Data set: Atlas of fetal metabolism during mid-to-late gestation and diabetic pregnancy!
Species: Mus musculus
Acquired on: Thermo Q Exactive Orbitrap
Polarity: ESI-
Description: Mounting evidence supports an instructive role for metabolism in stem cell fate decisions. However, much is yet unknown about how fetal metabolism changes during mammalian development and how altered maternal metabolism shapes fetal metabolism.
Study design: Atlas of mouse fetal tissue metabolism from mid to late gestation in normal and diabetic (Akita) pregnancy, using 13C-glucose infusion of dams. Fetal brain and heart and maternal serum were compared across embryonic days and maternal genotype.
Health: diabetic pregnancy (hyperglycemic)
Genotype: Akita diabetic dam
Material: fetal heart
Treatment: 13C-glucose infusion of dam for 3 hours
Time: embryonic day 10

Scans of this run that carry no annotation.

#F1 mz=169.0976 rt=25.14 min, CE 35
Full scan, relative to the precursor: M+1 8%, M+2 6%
>25% | 169.0975
5-25% | 71.0126
<5% | 140.0899,125.0961,82.0287

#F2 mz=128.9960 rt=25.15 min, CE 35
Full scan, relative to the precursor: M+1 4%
>25% | 128.9960,68.9946,58.9927
<5% | 111.0446,85.0284

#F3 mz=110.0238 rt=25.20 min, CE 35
>25% | 96.6727,94.1909,65.8063,59.5675,51.4633

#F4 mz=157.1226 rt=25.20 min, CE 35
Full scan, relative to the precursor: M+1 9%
>25% | 157.1227
5-25% | 113.0600
<5% | 90.9702,88.0033

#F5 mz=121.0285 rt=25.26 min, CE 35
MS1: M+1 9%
>25% | 121.0285
5-25% | 94.9922,93.0334

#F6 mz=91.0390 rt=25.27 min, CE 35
>25% | 74.9896,59.0128
5-25% | 75.9610,72.9923,52.8991

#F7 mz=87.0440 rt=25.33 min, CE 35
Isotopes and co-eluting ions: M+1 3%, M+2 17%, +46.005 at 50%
>25% | 87.0440
<5% | 83.4687,80.1503,56.6073,54.9139

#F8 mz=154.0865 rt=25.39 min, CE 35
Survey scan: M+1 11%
>25% | 154.0866
5-25% | 145.1671,127.0255
<5% | 135.0403,75.9285

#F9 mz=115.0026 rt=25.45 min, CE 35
>25% | 71.0127
5-25% | 115.0029,71.0490,68.9945,59.0126
<5% | 94.8954,69.0265,67.0709

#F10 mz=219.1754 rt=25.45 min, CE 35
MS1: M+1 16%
>25% | 219.1755
<5% | 219.2606,219.2098,219.1163,219.0815

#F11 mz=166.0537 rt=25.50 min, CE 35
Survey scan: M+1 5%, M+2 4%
>25% | 166.0536,79.9562
<5% | 80.9639

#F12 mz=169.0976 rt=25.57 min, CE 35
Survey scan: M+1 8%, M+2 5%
>25% | 169.0975
5-25% | 71.0125
<5% | 140.0712,125.0958,106.9150,95.1336

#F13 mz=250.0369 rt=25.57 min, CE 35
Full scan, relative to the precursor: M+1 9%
>25% | 166.0537
<5% | 79.9562

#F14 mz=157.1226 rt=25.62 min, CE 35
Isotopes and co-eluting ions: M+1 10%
>25% | 157.1227
5-25% | 113.0598,90.9701
<5% | 116.8719,62.9643

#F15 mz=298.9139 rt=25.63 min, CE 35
>25% | 280.9037
5-25% | 298.9151,280.9340,232.9255,214.9145
<5% | 160.1329,106.0876

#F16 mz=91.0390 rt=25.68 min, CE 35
>25% | 74.9896
5-25% | 88.1073,83.0808,75.9610,65.0711,59.0127

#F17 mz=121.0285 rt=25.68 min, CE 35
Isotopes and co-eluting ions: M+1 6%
>25% | 121.0285
5-25% | 94.9919,93.0336

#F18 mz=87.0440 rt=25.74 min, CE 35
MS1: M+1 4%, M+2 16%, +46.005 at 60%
>25% | 87.0441
<5% | 82.5161,79.4201,78.0485,69.7265,53.4209,52.7596,50.3401

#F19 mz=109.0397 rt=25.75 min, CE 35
>25% | 97.9974,97.8759,95.1231,67.0455

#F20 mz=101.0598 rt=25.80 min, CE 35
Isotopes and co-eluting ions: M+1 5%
>25% | 59.0127,57.0334
5-25% | 59.0490,59.0395

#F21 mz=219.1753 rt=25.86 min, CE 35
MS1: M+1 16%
>25% | 219.1754
<5% | 219.2705,219.2208,219.1404,219.1157,219.0907

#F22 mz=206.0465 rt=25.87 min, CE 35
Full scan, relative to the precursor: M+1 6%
>25% | 166.0538
5-25% | 79.9561

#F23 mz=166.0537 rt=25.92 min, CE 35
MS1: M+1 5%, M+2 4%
>25% | 166.0537,79.9562
<5% | 80.9640

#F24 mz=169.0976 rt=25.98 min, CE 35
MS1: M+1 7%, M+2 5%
>25% | 169.0975
5-25% | 71.0126
<5% | 140.0704,125.0962,82.0283,68.0129,67.9807

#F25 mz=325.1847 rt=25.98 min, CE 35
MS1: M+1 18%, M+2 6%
>25% | 325.1848
5-25% | 183.0114
<5% | 212.1073,158.0740,102.1097,89.8695,58.0468

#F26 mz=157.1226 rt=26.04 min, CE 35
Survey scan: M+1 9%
>25% | 157.1227
5-25% | 113.0599,90.9703
<5% | 125.0939,59.9876

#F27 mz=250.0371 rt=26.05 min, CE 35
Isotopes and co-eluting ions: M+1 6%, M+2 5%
>25% | 166.0537
<5% | 91.2437,79.9561

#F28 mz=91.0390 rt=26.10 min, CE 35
>25% | 74.9897,59.0128
5-25% | 84.0642,79.0516,75.9611,68.0038,60.9150

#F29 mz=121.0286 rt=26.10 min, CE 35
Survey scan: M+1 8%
>25% | 121.0285
5-25% | 94.9919,93.0332
<5% | 97.0617,87.0354,60.9215

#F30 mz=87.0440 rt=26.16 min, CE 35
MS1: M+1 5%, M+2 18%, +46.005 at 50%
>25% | 87.0440
<5% | 58.8446,54.9120,50.7638
